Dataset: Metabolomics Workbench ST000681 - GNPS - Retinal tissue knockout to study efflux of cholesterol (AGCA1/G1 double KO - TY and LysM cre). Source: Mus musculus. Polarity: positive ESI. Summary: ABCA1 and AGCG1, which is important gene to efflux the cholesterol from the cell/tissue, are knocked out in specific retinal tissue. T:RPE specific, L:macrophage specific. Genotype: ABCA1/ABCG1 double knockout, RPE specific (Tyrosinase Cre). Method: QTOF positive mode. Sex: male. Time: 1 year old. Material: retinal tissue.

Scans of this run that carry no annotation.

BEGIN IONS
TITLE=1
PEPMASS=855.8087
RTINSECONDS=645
551.505 57
565.519 9
579.537 100
852.806 75
855.813 19
END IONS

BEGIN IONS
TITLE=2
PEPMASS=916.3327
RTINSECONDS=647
611.881 7
612.884 6
846.680 6
858.712 4
883.774 100
893.823 25
916.344 19
END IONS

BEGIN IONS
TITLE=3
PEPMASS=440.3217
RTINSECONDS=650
59.053 8
87.045 6
88.110 8
115.073 7
149.018 5
180.989 5
203.125 4
233.183 17
352.211 15
352.232 12
352.247 28
352.272 6
352.360 100
423.253 5
END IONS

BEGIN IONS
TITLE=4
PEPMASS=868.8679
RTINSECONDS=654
579.536 33
580.538 89
581.541 100
END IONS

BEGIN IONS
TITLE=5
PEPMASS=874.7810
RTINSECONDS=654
579.532 11
580.540 32
581.543 35
868.824 31
874.783 100
END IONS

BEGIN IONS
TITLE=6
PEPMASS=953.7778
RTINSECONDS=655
580.541 3
581.545 3
868.830 5
871.773 28
874.784 100
953.771 23
END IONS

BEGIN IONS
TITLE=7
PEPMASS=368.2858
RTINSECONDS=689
88.113 100
89.116 44
90.119 6
101.060 9
199.966 7
323.313 6
351.238 40
END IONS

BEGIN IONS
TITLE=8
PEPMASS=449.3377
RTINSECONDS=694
59.063 98
165.092 6
429.237 12
429.374 70
449.339 100
END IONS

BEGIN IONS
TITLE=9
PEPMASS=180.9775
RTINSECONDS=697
98.976 24
116.986 9
117.053 10
121.031 6
123.082 6
139.050 7
139.087 6
139.925 5
139.975 22
140.003 15
140.991 100
152.062 5
157.977 7
158.012 26
END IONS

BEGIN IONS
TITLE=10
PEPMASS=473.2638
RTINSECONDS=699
59.063 21
88.114 2
226.997 2
301.135 2
357.157 2
371.163 1
373.174 2
386.306 1
396.924 2
412.954 1
413.269 14
414.277 4
415.268 1
473.266 100
END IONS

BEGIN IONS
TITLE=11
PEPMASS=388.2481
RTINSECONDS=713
71.089 5
88.115 7
111.044 5
129.055 32
133.086 16
147.065 30
177.113 8
241.182 19
259.192 34
322.937 7
371.094 5
371.227 59
371.316 99
388.245 100
END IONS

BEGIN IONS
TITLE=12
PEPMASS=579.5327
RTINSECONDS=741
301.142 100
579.536 10
END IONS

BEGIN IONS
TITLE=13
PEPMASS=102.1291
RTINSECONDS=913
60.048 100
60.083 26
102.130 46
END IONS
